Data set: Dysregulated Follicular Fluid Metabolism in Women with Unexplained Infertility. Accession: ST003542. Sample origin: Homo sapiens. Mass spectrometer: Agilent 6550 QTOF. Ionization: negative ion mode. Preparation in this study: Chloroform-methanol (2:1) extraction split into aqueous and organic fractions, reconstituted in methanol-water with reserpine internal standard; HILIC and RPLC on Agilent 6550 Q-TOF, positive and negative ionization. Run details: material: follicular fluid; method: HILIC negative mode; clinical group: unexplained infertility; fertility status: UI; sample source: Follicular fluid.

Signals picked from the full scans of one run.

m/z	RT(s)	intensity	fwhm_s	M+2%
685.003	1139	8.3e2	44	-
819.010	1139	8.1e2	69	-
703.484	1139	8.0e2	152	-
927.016	1139	7.7e2	25	-
419.121	1139	7.7e2	143	-
683.006	1139	7.3e2	70	-
635.012	1139	7.0e2	18	-
728.999	1139	6.8e2	76	-
939.029	1139	6.8e2	44	-
965.031	1139	5.8e2	28	-
585.004	1139	5.2e2	19	-
792.522	1139	5.0e2	34	-
123.899	1142	1.6e3	161	-
125.897	1142	1.2e3	172	-
945.016	1142	8.3e2	123	-
711.004	1142	7.9e2	34	-
690.990	1142	7.5e2	28	-
629.378	1142	7.5e2	88	-
971.025	1142	7.0e2	42	-
607.010	1142	6.2e2	12	-
999.026	1142	5.7e2	28	-
538.995	1142	5.4e2	23	-
651.026	1142	5.4e2	28	-
118.027	1144	1.1e3	198	-
803.015	1144	8.7e2	110	-
649.010	1144	7.9e2	35	-
689.463	1144	7.0e2	15	-
605.003	1144	6.5e2	64	-
979.015	1144	5.4e2	32	-
580.998	1144	5.1e2	42	-
785.016	1148	8.0e2	25	-
496.992	1148	7.9e2	69	-
735.449	1148	7.8e2	169	-
445.177	1148	7.7e2	27	-
911.017	1148	6.5e2	21	-
823.001	1148	6.2e2	27	-
919.010	1148	6.0e2	25	-
963.031	1148	5.9e2	55	-
509.556	1148	5.2e2	24	-
775.009	1152	9.0e2	109	-
669.008	1152	7.7e2	118	-
729.009	1152	7.5e2	23	-
825.003	1152	7.4e2	27	-
130.993	1152	7.3e2	33	-
745.012	1152	6.7e2	103	-
304.059	1152	6.7e2	46	-
257.065	1152	6.4e2	17	-
561.000	1152	6.1e2	48	-
557.002	1152	6.0e2	25	-
492.991	1152	5.6e2	46	-
391.091	1155	9.2e2	54	-
323.025	1155	8.6e2	184	-
263.049	1155	7.3e2	124	-
657.004	1155	7.2e2	80	-
640.999	1155	7.1e2	60	-
809.007	1155	7.0e2	123	-
358.087	1155	6.9e2	84	-
861.019	1155	6.3e2	32	-
907.006	1155	6.2e2	57	-
587.010	1155	5.9e2	52	-
981.012	1155	5.7e2	28	-
995.018	1155	5.3e2	19	-
858.022	1155	4.7e2	21	-
502.203	1157	1.0e3	132	-
795.012	1157	7.8e2	116	-
789.008	1157	7.5e2	135	-
689.009	1157	7.3e2	59	-
853.001	1157	7.0e2	42	-
777.019	1157	6.3e2	25	-
635.005	1157	5.4e2	19	-
428.121	1161	1.1e3	171	-
558.196	1161	9.9e2	86	-
867.011	1161	9.1e2	115	-
313.162	1161	7.9e2	49	-
714.998	1161	7.4e2	31	-
667.011	1161	6.9e2	29	-
390.308	1161	6.7e2	79	-
144.966	1161	6.4e2	76	-
993.027	1161	6.3e2	60	-
543.002	1161	6.2e2	49	-
513.173	1161	6.1e2	50	-
438.275	1164	1.1e3	213	-
360.131	1164	8.6e2	122	-
837.004	1164	7.5e2	59	-
765.014	1164	7.3e2	132	-
671.030	1164	6.8e2	19	-
636.999	1164	6.3e2	48	-
433.163	1164	6.2e2	52	-
553.005	1164	6.0e2	36	-
440.275	1164	5.8e2	74	-
129.010	1164	5.8e2	33	-
601.239	1164	5.5e2	66	-
327.192	1167	1.6e3	133	-
773.560	1167	8.2e2	163	-
885.021	1167	7.7e2	66	-
685.019	1167	7.5e2	23	-
450.096	1167	6.1e2	27	-
960.995	1167	5.6e2	17	-
318.056	1171	9.5e2	64	-
383.172	1171	9.5e2	133	-
693.000	1171	9.4e2	155	-
703.005	1171	9.2e2	115	-
365.044	1171	8.6e2	114	-
735.010	1171	8.5e2	40	-
610.994	1171	8.2e2	59	-
845.010	1171	7.5e2	48	-
138.017	1171	7.5e2	98	-
375.098	1171	7.2e2	101	-
177.037	1171	6.9e2	57	-
897.026	1171	6.9e2	53	-
645.000	1171	6.9e2	17	-
867.019	1171	6.7e2	47	-
915.026	1171	6.5e2	91	-
372.115	1171	6.5e2	27	-
215.029	1171	6.4e2	27	-
540.996	1171	5.8e2	36	-
432.133	1171	5.8e2	35	-
485.342	1171	5.5e2	20	-
439.278	1175	1.0e3	176	-
415.143	1175	8.5e2	49	-
772.998	1175	8.1e2	20	-
779.004	1175	7.5e2	41	-
391.099	1175	7.0e2	54	-
651.010	1175	6.5e2	119	-
325.056	1175	6.5e2	89	-
903.015	1175	6.4e2	41	-
758.999	1175	6.1e2	52	-
116.994	1175	5.6e2	38	-
612.997	1175	4.8e2	67	-
425.255	1175	4.8e2	38	-
633.035	1175	4.6e2	36	-
653.004	1178	8.7e2	60	-
676.997	1178	8.3e2	40	-
589.004	1178	8.3e2	68	-
245.094	1178	7.4e2	20	-
573.000	1178	7.1e2	102	-
981.027	1178	6.3e2	28	-
987.017	1178	5.8e2	47	-
865.020	1180	8.4e2	73	-
481.129	1180	7.3e2	66	-
637.008	1180	6.9e2	37	-
573.242	1180	6.3e2	121	-
921.020	1180	6.2e2	51	-
877.008	1180	6.0e2	23	-
126.028	1184	1.3e3	121	-
723.000	1184	8.3e2	113	-
927.025	1184	7.7e2	75	-
951.566	1184	7.4e2	154	-
795.005	1184	7.0e2	27	-
713.001	1184	6.2e2	23	-
344.107	1184	5.5e2	38	-
478.996	1184	5.4e2	50	-
672.994	1187	8.4e2	94	-
865.010	1187	7.7e2	37	-
699.015	1187	7.7e2	56	-
951.026	1187	7.2e2	46	-
847.010	1187	6.9e2	88	-
691.005	1187	6.6e2	37	-
445.171	1187	6.3e2	106	-
332.081	1187	6.1e2	47	-
637.067	1187	5.3e2	21	-
488.162	1191	8.3e2	99	-
409.266	1191	8.1e2	125	-
592.998	1191	7.5e2	88	-
545.001	1191	5.5e2	24	-
509.050	1194	1.2e3	88	-
449.168	1194	9.8e2	130	-
645.005	1194	8.2e2	37	-
667.017	1194	7.8e2	33	-
323.070	1194	7.0e2	104	-
173.042	1194	5.7e2	17	-
715.011	1199	8.6e2	30	-
372.099	1199	8.5e2	30	-
678.987	1199	7.8e2	47	-
372.129	1199	6.8e2	24	-
555.000	1199	6.3e2	33	-
535.333	1199	6.3e2	87	-
525.003	1199	5.6e2	20	-
377.251	1199	5.2e2	34	-
739.012	1201	8.9e2	41	-
753.009	1201	8.5e2	56	-
457.311	1201	6.2e2	40	-
442.136	1205	9.5e2	104	-
442.097	1205	8.3e2	93	-
733.017	1205	7.9e2	31	-
605.007	1205	7.6e2	22	-
646.987	1205	7.5e2	47	-
193.052	1205	7.1e2	66	-
779.012	1205	7.0e2	28	-
977.027	1205	6.8e2	44	-
809.001	1205	6.6e2	21	-
609.000	1205	6.5e2	69	-
805.037	1205	5.2e2	27	-
895.021	1208	7.6e2	141	-
351.089	1208	6.1e2	93	-
499.357	1212	8.7e2	124	-
360.097	1212	6.8e2	25	-
795.020	1212	6.6e2	31	-
985.028	1212	6.4e2	50	-
182.986	1214	1.1e3	132	-
